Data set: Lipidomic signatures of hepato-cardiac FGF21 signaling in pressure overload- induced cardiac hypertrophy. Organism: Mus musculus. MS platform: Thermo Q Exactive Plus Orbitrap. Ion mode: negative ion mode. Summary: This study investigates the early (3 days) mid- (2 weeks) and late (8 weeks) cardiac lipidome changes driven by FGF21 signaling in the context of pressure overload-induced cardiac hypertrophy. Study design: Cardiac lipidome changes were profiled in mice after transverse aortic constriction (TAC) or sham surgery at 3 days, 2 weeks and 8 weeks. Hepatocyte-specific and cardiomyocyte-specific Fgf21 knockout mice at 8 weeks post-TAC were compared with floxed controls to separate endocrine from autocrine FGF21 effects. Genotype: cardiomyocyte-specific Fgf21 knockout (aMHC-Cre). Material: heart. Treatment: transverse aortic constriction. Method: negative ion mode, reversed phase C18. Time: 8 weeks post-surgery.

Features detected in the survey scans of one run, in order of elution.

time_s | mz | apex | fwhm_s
345 | 937.454 | 7.8e4 | 4
346 | 838.561 | 3.8e5 | 12
346 | 802.538 | 1.4e5 | 5
346 | 866.593 | 1.4e5 | 7
346 | 902.593 | 1.4e5 | 7
346 | 228.905 | 8.5e4 | 25
347 | 845.598 | 8.8e4 | 41
347 | 451.039 | 7.8e4 | 13
347 | 212.997 | 7.2e4 | 32
347 | 204.989 | 7.7e4 | 67
347 | 235.145 | 7.6e4 | 59
347 | 166.890 | 6.3e4 | 22
348 | 537.329 | 1.5e5 | 3
348 | 356.999 | 7.0e4 | 10
348 | 565.048 | 5.9e4 | 6
349 | 999.491 | 3.4e5 | 17
349 | 206.942 | 2.8e5 | 41
349 | 998.491 | 2.2e5 | 18
349 | 729.471 | 1.6e5 | 5
349 | 593.044 | 7.5e4 | 16
349 | 455.014 | 7.0e4 | 21
349 | 253.119 | 5.8e4 | 8
350 | 230.931 | 1.1e5 | 11
350 | 154.973 | 7.4e4 | 6
352 | 687.534 | 2.7e5 | 7
352 | 687.546 | 2.4e5 | 4
352 | 248.973 | 1.7e5 | 16
352 | 180.972 | 1.1e5 | 20
352 | 415.021 | 1.0e5 | 35
352 | 333.018 | 9.7e4 | 34
352 | 919.551 | 9.5e4 | 16
353 | 157.884 | 3.8e5 | 11
353 | 224.879 | 3.6e5 | 6
353 | 218.877 | 2.7e5 | 9
353 | 746.614 | 2.7e5 | 8
353 | 203.940 | 2.5e5 | 41
353 | 221.878 | 2.4e5 | 12
353 | 694.482 | 2.2e5 | 7
353 | 712.493 | 1.8e5 | 6
353 | 180.889 | 1.8e5 | 8
353 | 172.888 | 1.8e5 | 7
353 | 176.886 | 1.8e5 | 10
353 | 291.007 | 1.4e5 | 11
353 | 250.995 | 1.3e5 | 20
353 | 233.004 | 1.2e5 | 23
353 | 233.930 | 1.2e5 | 16
353 | 834.567 | 1.1e5 | 10
353 | 177.888 | 9.7e4 | 13
353 | 381.019 | 8.8e4 | 12
353 | 245.004 | 7.8e4 | 25
353 | 757.050 | 7.8e4 | 24
353 | 239.014 | 7.7e4 | 14
353 | 429.037 | 6.9e4 | 72
354 | 200.939 | 3.7e5 | 13
354 | 160.885 | 3.6e5 | 12
354 | 175.888 | 1.8e5 | 9
354 | 243.077 | 1.8e5 | 9
354 | 178.887 | 1.7e5 | 19
354 | 258.007 | 1.4e5 | 12
354 | 469.030 | 9.7e4 | 35
354 | 200.997 | 9.3e4 | 21
354 | 617.062 | 8.4e4 | 8
354 | 397.031 | 8.1e4 | 24
354 | 235.108 | 7.4e4 | 22
354 | 301.011 | 6.9e4 | 12
355 | 835.533 | 2.9e5 | 8
355 | 838.434 | 2.7e5 | 5
355 | 164.888 | 2.0e5 | 15
355 | 918.548 | 2.0e5 | 16
355 | 798.530 | 1.8e5 | 5
355 | 158.889 | 1.6e5 | 10
355 | 174.076 | 1.4e5 | 5
355 | 196.878 | 1.4e5 | 8
355 | 176.997 | 1.0e5 | 16
355 | 201.087 | 9.9e4 | 7
355 | 615.046 | 8.7e4 | 20
355 | 437.023 | 8.5e4 | 43
355 | 609.038 | 8.3e4 | 17
355 | 226.994 | 7.7e4 | 32
356 | 948.394 | 3.7e5 | 4
356 | 150.888 | 2.9e5 | 6
356 | 473.283 | 2.4e5 | 19
356 | 947.395 | 2.1e5 | 4
356 | 942.394 | 1.7e5 | 4
356 | 945.394 | 1.5e5 | 4
356 | 742.632 | 1.3e5 | 5
356 | 241.010 | 1.1e5 | 43
356 | 755.487 | 9.7e4 | 4
356 | 209.003 | 8.9e4 | 16
356 | 160.888 | 8.4e4 | 17
356 | 206.972 | 8.3e4 | 18
357 | 762.601 | 2.3e5 | 18
357 | 161.888 | 2.1e5 | 9
357 | 166.890 | 9.1e4 | 7
357 | 265.010 | 7.8e4 | 20
357 | 154.991 | 7.4e4 | 11
357 | 224.998 | 7.2e4 | 12
357 | 185.002 | 7.0e4 | 19
357 | 541.031 | 6.7e4 | 14
357 | 487.020 | 6.0e4 | 20
